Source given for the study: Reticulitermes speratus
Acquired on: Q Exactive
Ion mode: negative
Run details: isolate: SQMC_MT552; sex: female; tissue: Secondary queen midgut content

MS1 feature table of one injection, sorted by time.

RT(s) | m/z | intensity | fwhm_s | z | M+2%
156 | 336.8585 | 1.3e5 | 8 | - | -
156 | 225.8969 | 9.6e4 | 90 | - | -
156 | 387.8930 | 4.8e4 | 49 | - | -
156 | 356.8304 | 4.3e4 | 87 | - | -
156 | 524.9789 | 3.8e4 | 49 | - | -
156 | 350.8580 | 3.7e4 | 22 | - | -
157 | 233.9465 | 3.7e4 | 60 | - | -
160 | 420.8409 | 1.6e5 | 119 | - | -
160 | 446.9878 | 4.8e4 | 54 | - | -
162 | 233.1544 | 4.6e5 | 90 | 1 | -
162 | 303.9134 | 7.6e4 | 177 | - | -
162 | 488.8275 | 5.2e4 | 115 | - | -
162 | 407.8614 | 4.8e4 | 257 | - | -
162 | 309.9209 | 3.7e4 | 82 | - | -
167 | 363.8928 | 8.7e4 | 139 | - | -
167 | 371.9007 | 7.4e4 | 108 | - | -
168 | 447.1339 | 2.3e5 | 12 | 1 | -
168 | 323.9002 | 2.1e5 | 637 | - | -
168 | 420.2503 | 1.6e5 | 9 | - | -
168 | 374.2446 | 7.4e4 | 9 | - | -
168 | 236.0773 | 3.5e4 | 43 | - | -
171 | 376.8907 | 3.6e4 | 35 | - | -
174 | 319.9054 | 6.4e4 | 48 | - | -
176 | 342.9472 | 4.0e4 | 93 | - | -
183 | 250.1448 | 6.3e4 | 82 | - | -
183 | 469.8646 | 3.9e4 | 71 | - | -
189 | 391.8876 | 1.5e5 | 439 | - | -
189 | 295.9052 | 9.7e4 | 406 | - | -
191 | 378.9077 | 4.8e4 | 305 | - | -
191 | 257.9594 | 3.9e4 | 53 | - | -
202 | 366.9114 | 1.1e5 | 343 | - | -
205 | 459.8744 | 5.1e4 | 90 | - | -
210 | 381.1498 | 5.2e4 | 8 | - | -
210 | 350.9129 | 3.7e4 | 68 | - | -
212 | 293.1760 | 7.8e5 | 11 | 1 | -
212 | 409.1445 | 1.6e5 | 11 | 1 | -
212 | 236.1051 | 1.2e5 | 8 | - | -
212 | 361.1631 | 9.9e4 | 8 | - | -
212 | 438.0973 | 7.4e4 | 8 | - | -
212 | 393.1007 | 4.0e4 | 11 | - | -
215 | 250.9796 | 1.3e5 | 588 | 1 | -
217 | 222.9843 | 1.3e5 | 503 | - | -
234 | 258.9593 | 5.1e4 | 318 | - | -
234 | 340.8541 | 4.9e4 | 113 | - | -
234 | 260.9163 | 4.2e4 | 30 | - | -
244 | 336.9306 | 5.7e4 | 194 | - | -
244 | 469.3639 | 5.2e4 | 11 | - | -
246 | 338.8587 | 1.6e5 | 631 | - | -
252 | 288.9270 | 5.7e4 | 278 | - | -
261 | 334.9395 | 1.1e5 | 343 | - | -
263 | 338.9160 | 5.4e4 | 205 | - | -
263 | 334.8638 | 4.4e4 | 120 | - | -
265 | 424.8327 | 5.6e4 | 52 | - | -
267 | 278.9026 | 2.5e5 | 451 | - | -
267 | 523.7732 | 5.0e4 | 113 | - | -
269 | 431.1835 | 1.4e5 | 10 | 1 | -
274 | 298.9236 | 5.9e4 | 402 | - | -
282 | 414.8772 | 5.0e4 | 53 | - | -
282 | 536.8034 | 3.9e4 | 34 | - | -
284 | 270.9710 | 3.0e5 | 711 | - | -
284 | 346.8898 | 1.8e5 | 467 | - | -
284 | 466.8156 | 9.9e4 | 37 | - | -
284 | 340.8353 | 8.1e4 | 8 | - | -
284 | 482.7891 | 5.6e4 | 10 | - | -
284 | 396.8373 | 5.4e4 | 13 | - | -
284 | 386.8411 | 4.7e4 | 37 | - | -
290 | 242.9756 | 6.0e4 | 61 | - | -
290 | 224.9649 | 5.9e4 | 478 | - | -
291 | 424.8177 | 5.4e4 | 48 | - | -
312 | 362.9341 | 1.0e5 | 421 | - | -
314 | 294.9467 | 1.6e5 | 470 | - | -
318 | 453.8572 | 3.7e4 | 29 | - | -
320 | 238.9567 | 4.6e4 | 215 | - | -
320 | 385.8337 | 3.5e4 | 40 | - | -
322 | 250.9076 | 3.8e4 | 134 | - | -
325 | 228.9599 | 1.4e5 | 681 | - | -
331 | 324.9081 | 8.0e4 | 29 | - | -
331 | 469.8299 | 7.2e4 | 290 | - | -
335 | 328.9036 | 5.1e4 | 175 | - | -
335 | 230.9556 | 4.2e4 | 233 | - | -
344 | 266.9520 | 1.2e5 | 487 | - | -
346 | 308.9354 | 8.0e4 | 940 | - | -
346 | 258.9519 | 6.9e4 | 592 | - | -
352 | 257.9543 | 7.8e4 | 612 | - | -
354 | 440.9111 | 1.3e5 | 465 | - | -
356 | 320.9527 | 3.7e4 | 17 | - | -
360 | 257.9594 | 5.0e4 | 127 | - | -
364 | 265.1480 | 7.6e5 | 11 | 1 | 4
364 | 333.1353 | 6.7e4 | 8 | - | -
364 | 395.8640 | 5.8e4 | 111 | - | -
373 | 297.1529 | 3.6e5 | 19 | 1 | 6
384 | 256.9551 | 1.7e6 | 1067 | - | -
384 | 486.7874 | 3.6e4 | 19 | - | -
387 | 272.9675 | 6.9e4 | 649 | - | -
396 | 297.1529 | 2.5e5 | 10 | 1 | -
402 | 456.8850 | 5.1e4 | 340 | - | -
406 | 406.8463 | 5.8e4 | 247 | - | -
408 | 327.8771 | 7.0e4 | 484 | - | -
436 | 482.7888 | 5.3e4 | 21 | - | -
436 | 305.8606 | 4.7e4 | 43 | - | -
450 | 312.1720 | 3.6e4 | 15 | - | -
461 | 309.1742 | 1.8e5 | 10 | 1 | -
471 | 254.9566 | 2.0e5 | 1009 | - | -
471 | 443.8305 | 7.7e4 | 482 | - | -
475 | 324.9424 | 4.2e4 | 309 | - | -
478 | 311.1687 | 1.3e6 | 22 | 1 | 4
478 | 379.1558 | 1.1e5 | 17 | 1 | -
478 | 254.9757 | 5.6e4 | 485 | - | -
478 | 441.1261 | 4.2e4 | 9 | - | -
478 | 248.9812 | 4.0e4 | 109 | - | -
488 | 482.7895 | 6.0e4 | 10 | 1 | -
488 | 396.8374 | 4.5e4 | 14 | - | -
488 | 308.8646 | 4.5e4 | 10 | - | -
488 | 450.8440 | 4.5e4 | 29 | - | -
490 | 488.8076 | 4.7e4 | 11 | - | -
490 | 457.0987 | 4.6e4 | 22 | - | -
490 | 453.8208 | 4.3e4 | 45 | - | -
492 | 550.7979 | 3.5e4 | 82 | - | -
508 | 253.9603 | 5.7e4 | 674 | - | -
511 | 353.2003 | 9.9e4 | 10 | - | -
512 | 311.1687 | 7.6e5 | 11 | 1 | 6
512 | 379.1559 | 6.5e4 | 11 | - | -
512 | 518.8308 | 3.5e4 | 25 | - | -
526 | 408.8602 | 5.3e4 | 84 | - | -
538 | 397.2264 | 4.0e4 | 8 | - | -
554 | 421.2265 | 3.1e5 | 11 | 1 | -
562 | 336.8587 | 6.2e5 | 8 | - | -
562 | 472.8334 | 1.8e5 | 10 | - | -
562 | 258.9161 | 1.7e5 | 853 | - | -
562 | 466.8160 | 1.7e5 | 8 | 1 | -
562 | 482.7889 | 1.3e5 | 8 | - | -
562 | 375.8432 | 1.3e5 | 182 | - | -
562 | 404.8460 | 1.1e5 | 11 | 1 | -
562 | 521.7733 | 1.1e5 | 8 | - | -
562 | 386.8414 | 1.1e5 | 8 | - | -
562 | 326.8300 | 9.9e4 | 8 | - | -
562 | 340.8356 | 9.8e4 | 8 | - | -
562 | 534.8036 | 9.4e4 | 10 | 1 | -
562 | 424.8332 | 9.1e4 | 10 | - | -
562 | 396.8376 | 9.0e4 | 8 | - | -
562 | 488.8071 | 8.4e4 | 8 | - | -
562 | 334.8638 | 8.4e4 | 12 | - | -
562 | 453.7864 | 8.3e4 | 8 | - | -
562 | 492.8203 | 8.2e4 | 10 | 1 | -
562 | 308.8640 | 6.1e4 | 10 | - | -
562 | 476.7757 | 5.0e4 | 16 | - | -
562 | 618.7657 | 4.9e4 | 8 | - | -
562 | 481.7918 | 4.3e4 | 10 | - | -
562 | 566.7712 | 4.2e4 | 28 | - | -
562 | 297.8271 | 3.9e4 | 60 | - | -
579 | 335.8619 | 1.7e5 | 239 | - | -
579 | 466.8163 | 1.4e5 | 10 | - | -
579 | 482.7898 | 1.0e5 | 10 | 1 | -
579 | 326.8300 | 7.1e4 | 10 | - | -
579 | 618.7647 | 5.3e4 | 8 | - | -
579 | 408.8227 | 5.2e4 | 10 | - | -
579 | 481.7920 | 4.0e4 | 10 | - | -
579 | 334.8796 | 3.7e4 | 31 | - | -
597 | 257.9594 | 5.3e4 | 48 | - | -
597 | 250.9076 | 3.7e4 | 10 | - | -
599 | 325.1842 | 1.5e6 | 17 | 1 | 4
599 | 393.1717 | 1.4e5 | 17 | 1 | -
599 | 471.1139 | 6.1e4 | 12 | - | -
599 | 487.1580 | 4.1e4 | 8 | - | -
601 | 293.1794 | 3.0e5 | 11 | 1 | -
601 | 409.1454 | 4.3e4 | 10 | - | -
611 | 229.8739 | 5.0e4 | 485 | - | -
613 | 307.8560 | 3.4e5 | 695 | 1 | -
613 | 482.7885 | 1.2e5 | 7 | 1 | -
613 | 326.8300 | 7.7e4 | 13 | - | -
613 | 386.8412 | 6.5e4 | 15 | - | -
613 | 337.8619 | 5.2e4 | 367 | - | -
613 | 481.7920 | 3.7e4 | 17 | - | -
613 | 318.9070 | 3.6e4 | 19 | - | -
614 | 388.8739 | 1.3e5 | 698 | - | -
622 | 306.9375 | 1.5e5 | 1934 | - | -
624 | 297.2434 | 8.3e4 | 311 | 1 | -
629 | 310.8575 | 5.5e4 | 43 | - | -
629 | 424.8675 | 5.1e4 | 8 | - | -
629 | 618.7641 | 3.7e4 | 13 | - | -
629 | 602.7914 | 3.6e4 | 41 | - | -
631 | 482.7892 | 7.5e4 | 11 | - | -
631 | 484.7891 | 6.2e4 | 11 | - | -
631 | 476.8474 | 3.8e4 | 26 | - | -
632 | 340.8541 | 5.8e4 | 36 | - | -
637 | 666.0599 | 4.3e4 | 8 | - | -
639 | 325.1842 | 7.7e5 | 10 | 1 | 5
641 | 393.1718 | 7.3e4 | 10 | - | -
646 | 468.8168 | 5.7e4 | 88 | - | -
646 | 308.8640 | 4.7e4 | 9 | - | -
648 | 482.7893 | 8.1e4 | 9 | - | -
648 | 326.8299 | 7.9e4 | 11 | 1 | 44
648 | 437.8138 | 7.6e4 | 9 | - | -
648 | 340.8357 | 6.8e4 | 13 | - | -
648 | 386.8413 | 6.4e4 | 13 | - | -
648 | 396.8376 | 5.0e4 | 13 | - | -
648 | 450.8438 | 4.4e4 | 52 | - | -
649 | 320.8862 | 4.0e5 | 746 | - | -
649 | 521.7732 | 1.0e5 | 9 | - | -
649 | 324.9081 | 8.4e4 | 9 | - | -
